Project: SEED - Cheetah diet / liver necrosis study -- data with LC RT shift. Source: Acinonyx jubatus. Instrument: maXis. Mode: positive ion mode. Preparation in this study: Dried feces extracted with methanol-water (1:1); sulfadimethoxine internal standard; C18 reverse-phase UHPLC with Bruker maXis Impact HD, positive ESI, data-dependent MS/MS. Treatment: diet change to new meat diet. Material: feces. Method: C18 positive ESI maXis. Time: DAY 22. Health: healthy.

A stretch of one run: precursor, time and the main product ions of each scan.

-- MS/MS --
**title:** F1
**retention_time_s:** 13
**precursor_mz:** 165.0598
#ProductMz|Relative intensity
84.9591|999
95.0598|149
99.0265|45
102.9697|106
135.0479|31

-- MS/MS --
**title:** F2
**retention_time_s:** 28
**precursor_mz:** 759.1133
#ProductMz|Relative intensity
121.0637|348
138.0903|146
139.0941|35
622.0285|999
623.0341|125

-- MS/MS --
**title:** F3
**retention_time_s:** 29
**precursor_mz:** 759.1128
#ProductMz|Relative intensity
121.0639|410
122.0685|35
138.0901|156
622.0280|999
623.0299|161

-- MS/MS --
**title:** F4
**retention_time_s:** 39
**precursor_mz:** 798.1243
#ProductMz|Relative intensity
132.0785|40
159.0924|64
160.0749|941
161.0771|109
177.1017|999
178.1049|90
622.0269|92

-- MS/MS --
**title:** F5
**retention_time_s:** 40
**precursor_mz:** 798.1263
#ProductMz|Relative intensity
159.0907|94
160.0747|828
161.0779|117
177.1013|999
178.1051|94
622.0321|53

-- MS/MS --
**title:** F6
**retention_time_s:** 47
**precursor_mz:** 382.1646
#ProductMz|Relative intensity
84.9591|81
138.0216|53
156.0318|87
174.0436|58
184.0275|895
185.0305|63
202.0378|999
203.0406|66
220.0485|323
283.0956|199

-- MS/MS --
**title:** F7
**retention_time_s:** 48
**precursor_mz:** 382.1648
#ProductMz|Relative intensity
84.9585|70
138.0225|51
156.0325|122
174.0430|91
184.0271|861
185.0299|52
202.0380|999
203.0392|65
220.0480|322
283.0956|144

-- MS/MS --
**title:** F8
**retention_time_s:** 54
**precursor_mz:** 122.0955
#ProductMz|Relative intensity
77.0382|442
78.0425|57
79.0535|485
80.0576|50
95.0491|85
102.0454|42
103.0534|762
104.0559|68
105.0688|999
106.0725|163

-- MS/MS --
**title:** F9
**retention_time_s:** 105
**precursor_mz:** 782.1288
#ProductMz|Relative intensity
144.0798|999
145.0829|120
161.1065|158
622.0294|197

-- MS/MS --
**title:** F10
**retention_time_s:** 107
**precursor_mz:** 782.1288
#ProductMz|Relative intensity
144.0798|999
145.0832|140
161.1066|207
622.0277|179

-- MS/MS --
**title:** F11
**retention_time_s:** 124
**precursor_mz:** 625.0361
#ProductMz|Relative intensity
477.9899|49
540.0063|108
558.0174|30
622.0291|999
623.0318|191

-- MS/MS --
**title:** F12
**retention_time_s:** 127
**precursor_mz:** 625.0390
#ProductMz|Relative intensity
477.9888|45
540.0069|116
558.0156|32
622.0286|999
623.0316|182

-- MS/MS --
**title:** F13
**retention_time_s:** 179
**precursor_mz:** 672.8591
#ProductMz|Relative intensity
143.0799|536
200.1410|511
259.1050|774
346.2102|503
372.1825|488
384.1503|894
401.1762|652
414.2710|999
486.2658|475
514.2562|695

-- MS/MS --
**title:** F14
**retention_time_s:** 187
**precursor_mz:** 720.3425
#ProductMz|Relative intensity
120.0800|528
136.0748|999
199.0698|308
217.0817|234
219.1484|187
258.1459|180
362.1349|263
380.1448|230
500.2829|735
501.2888|290

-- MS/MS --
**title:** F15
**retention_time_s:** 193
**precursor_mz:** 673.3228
#ProductMz|Relative intensity
119.0493|101
132.1002|113
136.0749|999
188.1006|71
216.0980|82
223.1082|211
251.1037|119
295.1644|320
508.7275|79
664.3176|144

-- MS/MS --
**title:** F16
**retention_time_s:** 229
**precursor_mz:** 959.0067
#ProductMz|Relative intensity
228.1328|80
246.1440|133
262.1177|106
295.1400|128
313.1498|136
333.1762|96
375.2022|82
430.2291|999
431.2317|201
543.3121|95

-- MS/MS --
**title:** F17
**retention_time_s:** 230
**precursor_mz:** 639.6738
#ProductMz|Relative intensity
86.0946|73
167.0696|216
168.0747|76
181.0488|999
182.0532|131
209.0811|225
229.1168|94
234.1228|169
295.1385|81
430.2323|102

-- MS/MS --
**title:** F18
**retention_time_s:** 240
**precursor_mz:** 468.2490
#ProductMz|Relative intensity
185.1638|42
213.1564|36
271.1463|37
285.1601|120
286.1706|32
343.1646|136
344.1730|999
345.1765|233
468.2482|99

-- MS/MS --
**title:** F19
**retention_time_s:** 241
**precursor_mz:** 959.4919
#ProductMz|Relative intensity
216.0970|77
228.1332|102
229.1165|77
246.1446|139
295.1399|142
313.1497|178
333.1761|94
430.2296|999
431.2321|225
543.3141|77

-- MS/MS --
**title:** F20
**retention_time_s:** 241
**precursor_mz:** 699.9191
#ProductMz|Relative intensity
86.0959|414
175.1187|359
187.1426|370
284.1599|999
302.1707|249
439.2665|226
456.2901|901
457.2925|223
569.3738|292
670.4243|893

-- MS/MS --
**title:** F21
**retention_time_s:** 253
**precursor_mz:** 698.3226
#ProductMz|Relative intensity
180.0974|132
301.1497|101
357.2095|85
450.1701|999
451.1688|268
452.1683|106
573.2396|237
574.2391|234
575.2446|97
698.3213|701

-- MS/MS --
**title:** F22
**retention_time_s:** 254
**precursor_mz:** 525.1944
#ProductMz|Relative intensity
136.9184|147
154.9313|268
343.1382|256
361.1478|189
363.1823|160
407.1253|190
425.1339|605
443.1413|641
461.1511|999
462.1534|362

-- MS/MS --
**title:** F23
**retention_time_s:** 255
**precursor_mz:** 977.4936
#ProductMz|Relative intensity
343.1635|149
467.2411|35
591.3185|999
592.3207|383
593.3225|81

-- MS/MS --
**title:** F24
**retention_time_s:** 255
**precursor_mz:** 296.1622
#ProductMz|Relative intensity
96.0803|171
110.0587|367
124.0748|999
125.0820|409
136.0745|290
164.0694|416
211.1221|374
212.1285|180
225.1373|230
285.1588|551

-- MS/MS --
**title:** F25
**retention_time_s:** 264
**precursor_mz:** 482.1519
#ProductMz|Relative intensity
170.0915|222
241.1296|377
359.1317|307
361.1699|228
377.1425|170
379.1816|216
423.1165|441
441.1266|999
442.1295|221
459.1353|719

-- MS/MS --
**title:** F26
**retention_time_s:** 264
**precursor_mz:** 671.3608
#ProductMz|Relative intensity
205.1241|35
229.1597|69
251.1797|37
269.1904|146
270.1917|34
287.2002|999
288.2039|146

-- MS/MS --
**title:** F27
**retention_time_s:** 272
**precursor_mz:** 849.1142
#ProductMz|Relative intensity
271.0590|607
309.0051|237
327.0174|223
345.0291|331
363.0368|684
364.0411|116
464.2816|160
579.0620|999
580.0625|214
597.0697|678

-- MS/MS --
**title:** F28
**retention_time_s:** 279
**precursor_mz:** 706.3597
#ProductMz|Relative intensity
458.2076|999
459.2108|384
460.2135|65
582.2836|91
583.2856|30
706.3578|633

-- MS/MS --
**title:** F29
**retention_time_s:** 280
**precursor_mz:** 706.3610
#ProductMz|Relative intensity
458.2082|999
459.2112|431
460.2125|74
582.2863|97
583.2784|32
706.3591|460

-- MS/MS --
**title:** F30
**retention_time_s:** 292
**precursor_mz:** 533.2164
#ProductMz|Relative intensity
142.9378|999
355.2634|82
356.2662|37
413.2655|144
414.2733|41
417.2404|92
531.3494|33
533.2156|202
